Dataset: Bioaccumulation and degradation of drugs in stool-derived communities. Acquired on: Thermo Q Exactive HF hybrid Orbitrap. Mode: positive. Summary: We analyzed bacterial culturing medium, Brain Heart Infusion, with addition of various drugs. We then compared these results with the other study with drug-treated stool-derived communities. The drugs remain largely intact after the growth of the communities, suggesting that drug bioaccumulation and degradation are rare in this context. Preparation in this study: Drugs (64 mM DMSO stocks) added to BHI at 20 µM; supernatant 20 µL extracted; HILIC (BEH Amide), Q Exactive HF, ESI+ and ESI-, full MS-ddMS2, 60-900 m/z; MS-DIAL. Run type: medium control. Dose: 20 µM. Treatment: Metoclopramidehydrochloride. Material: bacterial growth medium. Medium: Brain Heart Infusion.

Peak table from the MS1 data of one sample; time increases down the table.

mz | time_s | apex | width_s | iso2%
294.9936 | 37 | 1.3e6 | 2 | -
297.9630 | 37 | 1.3e6 | 4 | -
63.0070 | 37 | 2.7e6 | 7 | -
118.4547 | 37 | 1.2e6 | 3 | -
81.0044 | 37 | 2.4e6 | 2 | -
225.1234 | 37 | 1.2e6 | 7 | -
162.0774 | 38 | 4.5e6 | 3 | -
124.0758 | 38 | 3.5e6 | 11 | -
274.1834 | 38 | 2.3e6 | 3 | -
453.3073 | 38 | 1.2e6 | 2 | -
154.0863 | 38 | 4.1e6 | 9 | -
96.0480 | 38 | 1.2e6 | 5 | -
292.1034 | 38 | 1.1e6 | 4 | -
146.0601 | 39 | 2.7e6 | 4 | -
115.0504 | 39 | 2.3e6 | 4 | -
174.1124 | 39 | 1.1e6 | 4 | -
160.0968 | 40 | 2.7e6 | 2 | -
81.0204 | 40 | 1.9e6 | 3 | -
104.0709 | 40 | 1.7e6 | 6 | -
223.9683 | 40 | 8.6e5 | 4 | -
138.0914 | 40 | 3.2e6 | 8 | -
259.1651 | 40 | 1.9e6 | 3 | -
339.1373 | 40 | 3.0e6 | 3 | -
305.1706 | 40 | 2.9e6 | 9 | -
217.9772 | 40 | 2.1e6 | 9 | -
186.0760 | 40 | 1.5e6 | 3 | -
236.9627 | 41 | 3.8e6 | 5 | -
280.1657 | 41 | 5.7e5 | 2 | -
201.9757 | 41 | 5.5e5 | 4 | -
188.0917 | 41 | 1.2e6 | 4 | -
149.0710 | 42 | 2.8e6 | 7 | -
128.5138 | 42 | 2.3e6 | 5 | -
108.0446 | 42 | 1.5e6 | 5 | -
361.0483 | 42 | 9.3e5 | 2 | -
233.0954 | 42 | 8.4e5 | 4 | -
224.1394 | 42 | 5.4e5 | 7 | -
241.0817 | 42 | 1.2e6 | 2 | -
147.0074 | 42 | 1.1e6 | 5 | -
135.0554 | 42 | 7.8e5 | 2 | -
180.9418 | 42 | 6.4e5 | 3 | -
117.0059 | 42 | 2.6e6 | 6 | -
220.9762 | 42 | 1.7e6 | 9 | -
143.0815 | 42 | 7.6e5 | 4 | -
250.1551 | 42 | 4.9e5 | 4 | -
207.1856 | 43 | 2.3e6 | 4 | -
221.9678 | 43 | 1.4e6 | 6 | -
199.9753 | 43 | 1.4e6 | 3 | -
421.2442 | 43 | 1.1e6 | 3 | -
127.0584 | 43 | 6.7e5 | 3 | -
177.1023 | 43 | 5.7e5 | 5 | -
218.9756 | 43 | 5.3e5 | 6 | -
284.1969 | 43 | 4.7e5 | 7 | -
229.1547 | 43 | 1.7e6 | 5 | -
108.0007 | 43 | 5.5e5 | 3 | -
150.9512 | 43 | 3.5e5 | 4 | -
227.1390 | 43 | 4.0e6 | 7 | -
122.0966 | 43 | 2.7e6 | 4 | -
168.0630 | 43 | 2.5e6 | 3 | -
128.0707 | 43 | 2.3e6 | 6 | -
236.0949 | 43 | 1.0e6 | 5 | -
213.1023 | 43 | 9.9e5 | 4 | -
111.0205 | 43 | 8.6e5 | 14 | -
239.1390 | 43 | 6.2e5 | 7 | -
191.1390 | 43 | 5.5e5 | 2 | -
222.9720 | 43 | 5.0e5 | 3 | -
287.1964 | 43 | 4.0e5 | 2 | -
103.9561 | 43 | 3.5e5 | 10 | -
173.1285 | 44 | 4.3e6 | 7 | -
114.0916 | 44 | 1.6e6 | 63 | -
201.1234 | 44 | 1.6e6 | 5 | -
241.1698 | 44 | 1.4e6 | 4 | -
263.9987 | 44 | 1.2e6 | 3 | -
208.0969 | 44 | 1.2e6 | 4 | -
370.2337 | 44 | 1.1e6 | 7 | -
296.0692 | 44 | 6.4e5 | 3 | -
237.1232 | 44 | 6.3e5 | 4 | -
227.0114 | 44 | 6.2e5 | 3 | -
368.9023 | 44 | 5.8e5 | 2 | -
296.0328 | 44 | 4.6e5 | 4 | -
147.0917 | 44 | 4.1e5 | 3 | -
229.0117 | 44 | 3.6e5 | 2 | -
292.0298 | 44 | 3.5e5 | 2 | -
176.1183 | 44 | 3.3e5 | 3 | -
299.1604 | 44 | 3.2e5 | 7 | -
114.0552 | 44 | 2.2e6 | 5 | -
309.1557 | 44 | 1.1e6 | 6 | -
132.0656 | 44 | 8.2e5 | 2 | -
301.1757 | 44 | 5.9e5 | 2 | -
282.1447 | 44 | 4.8e5 | 3 | -
441.9991 | 44 | 4.8e5 | 2 | -
194.0813 | 44 | 4.2e5 | 4 | -
154.0474 | 44 | 4.0e5 | 2 | -
192.1019 | 44 | 3.3e5 | 5 | -
287.1601 | 44 | 3.3e5 | 9 | -
156.0655 | 45 | 4.1e6 | 3 | -
342.0747 | 45 | 9.2e5 | 4 | -
196.0580 | 45 | 7.5e5 | 2 | -
163.0866 | 45 | 6.8e5 | 6 | -
130.0500 | 45 | 3.9e5 | 7 | -
195.1128 | 45 | 3.9e5 | 3 | -
142.0863 | 45 | 3.6e5 | 4 | -
298.1763 | 45 | 3.3e5 | 6 | -
98.5123 | 45 | 2.9e6 | 4 | -
174.0761 | 45 | 2.5e6 | 3 | -
511.2553 | 45 | 8.9e5 | 5 | -
288.1342 | 45 | 7.8e5 | 5 | -
301.0481 | 45 | 7.4e5 | 3 | -
212.0918 | 45 | 6.8e5 | 6 | -
358.2338 | 45 | 4.9e5 | 6 | -
376.0591 | 45 | 4.2e5 | 5 | -
279.1590 | 45 | 3.5e5 | 3 | -
148.0605 | 45 | 3.4e5 | 11 | -
529.2658 | 45 | 3.3e5 | 4 | -
198.1127 | 46 | 9.1e5 | 11 | -
296.1353 | 46 | 7.9e5 | 6 | -
439.1322 | 46 | 4.6e5 | 2 | -
345.0791 | 46 | 3.8e5 | 2 | -
169.0761 | 46 | 4.4e6 | 4 | -
184.9856 | 46 | 3.6e6 | 18 | 43
266.1653 | 46 | 1.2e6 | 7 | -
223.9884 | 46 | 7.0e5 | 21 | -
89.5071 | 46 | 5.4e5 | 8 | -
111.0556 | 46 | 3.9e5 | 7 | -
143.9592 | 46 | 3.6e5 | 9 | -
227.1543 | 46 | 4.1e6 | 6 | -
180.9898 | 46 | 1.8e6 | 17 | -
328.9154 | 46 | 1.4e6 | 13 | -
159.1129 | 46 | 1.3e6 | 7 | -
291.1550 | 46 | 1.3e6 | 5 | -
128.5138 | 46 | 1.2e6 | 2 | -
180.1019 | 46 | 9.4e5 | 6 | -
247.1076 | 46 | 7.5e5 | 3 | -
88.0761 | 46 | 4.4e5 | 10 | -
113.0712 | 46 | 3.2e5 | 9 | -
158.0813 | 47 | 1.9e6 | 5 | -
252.1230 | 47 | 7.8e5 | 8 | -
358.0567 | 47 | 6.2e5 | 5 | -
109.0763 | 47 | 5.7e5 | 9 | -
205.1700 | 47 | 4.1e6 | 5 | -
176.0918 | 47 | 2.2e6 | 2 | -
235.1077 | 47 | 7.0e5 | 5 | -
359.2653 | 47 | 6.3e5 | 4 | -
141.9834 | 47 | 5.3e5 | 19 | -
78.8253 | 47 | 5.0e5 | 2 | -
227.9955 | 47 | 3.7e5 | 2 | -
473.1162 | 47 | 3.4e5 | 6 | -
257.1496 | 48 | 2.1e6 | 5 | -
139.9879 | 48 | 1.4e6 | 17 | -
200.9957 | 48 | 9.9e5 | 13 | -
255.1340 | 48 | 9.4e5 | 7 | -
261.1446 | 48 | 9.4e5 | 6 | -
287.8888 | 48 | 8.8e5 | 8 | -
317.0303 | 48 | 8.7e5 | 5 | -
238.1073 | 48 | 7.9e5 | 7 | -
70.0656 | 48 | 7.7e5 | 8 | -
224.0116 | 48 | 7.3e5 | 13 | -
280.1811 | 48 | 6.2e5 | 3 | -
335.0326 | 48 | 6.1e5 | 7 | -
291.1341 | 48 | 6.1e5 | 6 | -
269.1133 | 48 | 5.2e5 | 4 | -
455.2866 | 48 | 5.1e5 | 7 | -
305.8996 | 48 | 4.9e5 | 8 | -
178.0863 | 48 | 3.8e5 | 5 | -
319.1401 | 48 | 3.7e5 | 3 | -
156.1383 | 48 | 3.6e5 | 6 | -
185.0970 | 48 | 3.9e6 | 4 | -
110.0651 | 48 | 2.1e6 | 4 | -
130.0864 | 48 | 1.8e6 | 6 | -
197.0922 | 48 | 1.5e6 | 3 | -
321.0695 | 48 | 1.2e6 | 4 | -
280.0432 | 48 | 1.1e6 | 4 | -
211.1264 | 48 | 1.1e6 | 6 | -
336.1896 | 48 | 1.0e6 | 4 | -
425.9730 | 48 | 7.7e5 | 4 | -
234.1337 | 48 | 7.2e5 | 3 | -
327.1552 | 48 | 5.9e5 | 4 | -
136.0758 | 48 | 3.8e5 | 5 | -
123.0967 | 48 | 3.3e5 | 5 | -
138.9954 | 48 | 2.8e6 | 16 | -
168.1132 | 48 | 1.7e6 | 3 | -
441.2710 | 48 | 1.0e6 | 5 | -
246.1337 | 48 | 4.3e5 | 8 | -
236.0530 | 48 | 3.8e5 | 4 | -
252.1343 | 48 | 3.7e5 | 7 | -
159.9692 | 49 | 1.9e6 | 17 | -
245.1497 | 49 | 1.7e6 | 7 | -
271.1653 | 49 | 1.6e6 | 5 | -
257.1649 | 49 | 1.4e6 | 7 | -
192.1577 | 49 | 1.2e6 | 4 | -
97.9691 | 49 | 1.1e6 | 16 | -
493.2659 | 49 | 1.1e6 | 4 | -
210.1125 | 49 | 1.0e6 | 5 | -
187.1078 | 49 | 7.5e5 | 5 | -
129.0660 | 49 | 7.3e5 | 5 | -
194.1038 | 49 | 7.3e5 | 4 | -
396.2129 | 49 | 6.4e5 | 3 | -
279.1331 | 49 | 6.2e5 | 6 | -
140.9958 | 49 | 5.7e5 | 11 | -
464.1280 | 49 | 5.2e5 | 2 | -
168.0656 | 49 | 5.0e5 | 5 | -
253.1174 | 49 | 4.1e5 | 7 | -
327.1340 | 49 | 4.1e5 | 5 | -
200.0854 | 49 | 3.9e5 | 4 | -
378.2010 | 49 | 3.7e5 | 7 | -
270.0172 | 49 | 3.5e5 | 3 | -
147.1129 | 49 | 3.2e5 | 7 | -
437.1168 | 49 | 1.4e6 | 4 | -
423.1025 | 49 | 1.3e6 | 4 | -
366.2002 | 49 | 5.6e5 | 5 | -
267.1324 | 49 | 4.6e5 | 5 | -
211.1442 | 49 | 4.4e5 | 14 | -
387.0885 | 49 | 3.9e5 | 3 | -
268.1292 | 49 | 3.7e5 | 4 | -
60.0450 | 50 | 3.0e6 | 42 | -
113.0348 | 50 | 9.6e5 | 4 | -
328.1768 | 50 | 5.8e5 | 5 | -
153.1023 | 50 | 4.4e5 | 7 | -
536.1059 | 50 | 3.9e5 | 2 | -
249.0057 | 50 | 3.8e5 | 4 | -
138.0551 | 50 | 3.4e5 | 3 | -
95.0608 | 50 | 5.4e5 | 12 | -
214.1071 | 50 | 4.3e5 | 9 | -
241.1183 | 50 | 4.1e5 | 10 | -
307.9788 | 50 | 3.3e5 | 6 | -
344.2181 | 50 | 2.6e6 | 8 | -
197.1109 | 50 | 2.5e6 | 6 | -
299.0326 | 50 | 1.9e6 | 5 | -
116.1436 | 50 | 1.5e6 | 18 | -
340.0592 | 50 | 9.3e5 | 5 | -
192.0767 | 50 | 6.9e5 | 5 | -
214.1267 | 50 | 6.1e5 | 12 | -
294.0536 | 50 | 5.1e5 | 6 | -
125.1075 | 50 | 4.9e5 | 4 | -
144.0656 | 50 | 4.7e5 | 8 | -
92.0373 | 50 | 3.8e5 | 11 | -
115.0868 | 51 | 1.9e6 | 5 | -
285.0169 | 51 | 1.6e6 | 4 | -
172.0968 | 51 | 1.4e6 | 8 | -
152.0707 | 51 | 1.2e6 | 7 | -
277.1397 | 51 | 1.1e6 | 6 | -
192.0690 | 51 | 1.1e6 | 6 | -
480.1551 | 51 | 7.9e5 | 4 | -
280.0371 | 51 | 7.0e5 | 5 | -
255.1705 | 51 | 6.3e5 | 5 | -
130.1592 | 51 | 5.6e5 | 9 | -
252.0843 | 51 | 4.6e5 | 3 | -
158.1540 | 51 | 4.5e5 | 8 | -
285.1444 | 51 | 4.2e5 | 5 | -
190.1075 | 51 | 3.2e5 | 4 | -
283.1088 | 51 | 7.5e5 | 3 | -
337.1399 | 51 | 5.7e5 | 4 | -
456.3182 | 51 | 4.5e5 | 5 | -
239.1026 | 51 | 4.5e5 | 2 | -
179.0792 | 51 | 3.6e5 | 3 | -
477.2436 | 52 | 1.5e6 | 3 | -
398.0220 | 52 | 1.2e6 | 6 | -
509.1813 | 52 | 1.1e6 | 4 | -
466.1408 | 52 | 9.9e5 | 5 | -
266.0903 | 52 | 9.7e5 | 5 | -
455.2611 | 52 | 8.6e5 | 5 | -
428.2586 | 52 | 4.9e5 | 4 | -
269.1498 | 52 | 3.7e5 | 10 | -
99.0556 | 52 | 2.9e6 | 5 | -
323.0798 | 52 | 2.4e6 | 5 | -
252.1495 | 52 | 1.5e6 | 6 | 58
328.0593 | 52 | 1.4e6 | 8 | -
268.1658 | 52 | 1.3e6 | 7 | -
326.0431 | 52 | 1.2e6 | 4 | -
74.5233 | 52 | 9.5e5 | 6 | -
105.0702 | 52 | 8.2e5 | 7 | -
369.0856 | 52 | 7.0e5 | 6 | -
139.0867 | 52 | 5.6e5 | 5 | -
83.0608 | 52 | 5.6e5 | 7 | -
170.0813 | 52 | 1.6e6 | 6 | -
245.0938 | 52 | 9.6e5 | 6 | -
141.1023 | 52 | 9.0e5 | 6 | -
209.1286 | 52 | 8.3e5 | 6 | -
481.1389 | 52 | 8.0e5 | 2 | -
127.0503 | 52 | 5.6e5 | 5 | -
305.1131 | 52 | 4.9e5 | 6 | -
128.1071 | 52 | 3.7e5 | 9 | -
136.0618 | 53 | 3.8e6 | 6 | -
61.0402 | 53 | 1.7e6 | 11 | -
113.1076 | 53 | 8.6e5 | 5 | -
102.0553 | 53 | 5.3e5 | 4 | -
141.0659 | 53 | 4.7e5 | 6 | -
74.0606 | 53 | 4.0e5 | 1 | -
171.0765 | 53 | 3.2e5 | 4 | -
300.1036 | 53 | 1.1e6 | 6 | -
284.1008 | 53 | 7.5e5 | 5 | -
74.5246 | 53 | 6.6e5 | 6 | -
300.2439 | 54 | 3.8e6 | 4 | -
300.0560 | 54 | 3.5e6 | 3 | -
524.1799 | 54 | 1.7e6 | 3 | -
233.1032 | 54 | 7.7e5 | 6 | -
305.1518 | 54 | 7.1e5 | 4 | -
300.0522 | 54 | 4.5e6 | 4 | 35
470.2612 | 54 | 1.7e6 | 4 | -
491.2588 | 54 | 7.3e5 | 5 | -
228.1956 | 54 | 3.6e5 | 6 | -
243.1484 | 54 | 3.6e6 | 8 | -
338.0800 | 54 | 3.4e6 | 4 | -
114.0552 | 54 | 3.1e6 | 6 | -
183.0952 | 54 | 2.9e6 | 6 | -
131.0816 | 54 | 1.9e6 | 6 | -
302.2370 | 54 | 1.5e6 | 4 | -
177.1387 | 54 | 1.0e6 | 6 | -
79.0242 | 54 | 8.6e5 | 4 | -
125.0904 | 54 | 7.3e5 | 9 | -
262.1295 | 54 | 7.2e5 | 6 | -
274.1183 | 54 | 6.6e5 | 6 | -
379.1062 | 55 | 9.6e5 | 4 | -
538.1954 | 55 | 6.7e5 | 3 | -
242.1573 | 55 | 6.6e5 | 3 | -
469.2776 | 55 | 5.5e5 | 5 | -
539.2390 | 55 | 4.9e5 | 3 | -
238.1337 | 55 | 1.5e6 | 7 | -
539.1797 | 55 | 5.8e5 | 3 | -
226.0120 | 55 | 4.9e5 | 14 | -
216.0768 | 55 | 4.8e5 | 2 | -
154.1590 | 55 | 4.6e5 | 6 | -
282.1200 | 56 | 1.9e6 | 4 | -
210.1141 | 56 | 1.4e6 | 2 | -
249.1348 | 56 | 1.3e6 | 8 | -
201.9909 | 56 | 1.2e6 | 6 | -
298.6872 | 56 | 7.4e5 | 5 | -
163.0867 | 56 | 6.6e5 | 9 | -
223.1806 | 56 | 5.7e5 | 8 | -
188.0917 | 56 | 3.5e5 | 3 | -
301.6184 | 56 | 8.1e5 | 6 | -
209.1178 | 56 | 4.7e5 | 3 | -
241.1546 | 56 | 4.6e5 | 3 | -
239.1379 | 56 | 3.6e5 | 2 | -
328.1767 | 57 | 6.7e5 | 2 | -
266.0521 | 57 | 5.8e5 | 2 | -
146.0813 | 57 | 5.1e5 | 2 | -
204.0867 | 57 | 3.8e6 | 7 | -
261.1269 | 57 | 3.7e6 | 11 | -
294.1186 | 57 | 2.9e6 | 5 | -
226.0687 | 57 | 2.2e6 | 6 | -
238.1186 | 57 | 9.9e5 | 6 | -
342.0748 | 57 | 9.7e5 | 6 | -
230.0589 | 57 | 8.0e5 | 9 | -
129.0659 | 57 | 7.4e5 | 6 | -
168.0655 | 57 | 6.9e5 | 3 | -
516.1634 | 57 | 5.7e5 | 4 | -
300.0464 | 58 | 3.2e6 | 2 | -
116.0708 | 58 | 3.2e6 | 8 | -
182.0812 | 58 | 2.4e6 | 7 | -
202.1074 | 58 | 9.5e5 | 3 | -
215.0697 | 58 | 9.1e5 | 3 | -
120.0657 | 58 | 6.9e5 | 62 | -
164.0706 | 58 | 6.5e5 | 3 | -
199.0868 | 58 | 5.6e5 | 3 | -
204.1230 | 58 | 3.2e6 | 5 | -
259.1655 | 58 | 1.3e6 | 10 | -
302.1765 | 58 | 1.1e6 | 5 | -
249.1232 | 58 | 9.0e5 | 8 | -
84.0448 | 58 | 7.6e5 | 7 | -
60.5369 | 58 | 6.6e5 | 9 | -
60.5378 | 58 | 6.2e5 | 8 | -
175.1229 | 58 | 5.5e5 | 5 | -
218.1540 | 58 | 5.1e5 | 5 | -
302.1182 | 58 | 1.6e6 | 5 | -
315.0638 | 58 | 1.5e6 | 4 | -
515.1800 | 58 | 1.4e6 | 2 | -
265.1791 | 58 | 6.7e5 | 10 | -
254.1503 | 58 | 6.2e5 | 4 | -
255.1337 | 58 | 6.2e5 | 11 | -
302.1241 | 59 | 4.2e6 | 8 | -
301.6088 | 59 | 2.5e6 | 3 | -
280.1062 | 59 | 2.4e6 | 9 | -
298.6964 | 59 | 2.2e6 | 6 | -
302.1712 | 59 | 1.1e6 | 7 | -
285.1238 | 59 | 1.1e6 | 8 | -
303.6212 | 59 | 7.8e5 | 3 | -
187.0794 | 59 | 7.6e5 | 6 | -
483.2924 | 59 | 6.4e5 | 4 | -
200.1393 | 59 | 6.4e5 | 5 | -
270.0949 | 59 | 6.3e5 | 9 | -
75.5365 | 59 | 4.0e6 | 8 | -
75.2867 | 59 | 3.1e6 | 4 | -
302.1282 | 59 | 3.1e6 | 9 | -
190.1074 | 59 | 2.5e6 | 6 | -
75.2881 | 59 | 1.8e6 | 4 | -
209.1649 | 59 | 1.5e6 | 12 | -
265.0005 | 59 | 1.4e6 | 2 | -
505.2744 | 59 | 1.3e6 | 8 | -
201.0434 | 59 | 1.3e6 | 4 | -
302.2457 | 59 | 1.1e6 | 2 | -
75.7860 | 59 | 1.1e6 | 8 | -
223.1440 | 59 | 9.1e5 | 3 | -
75.7873 | 59 | 7.6e5 | 9 | -
75.2852 | 59 | 6.5e5 | 9 | -
74.7889 | 59 | 4.9e5 | 8 | -
197.1285 | 60 | 2.6e6 | 12 | -
414.0957 | 60 | 1.2e6 | 4 | -
212.0349 | 60 | 9.7e5 | 5 | -
151.0424 | 60 | 6.8e5 | 4 | -
100.0396 | 60 | 6.5e5 | 2 | -
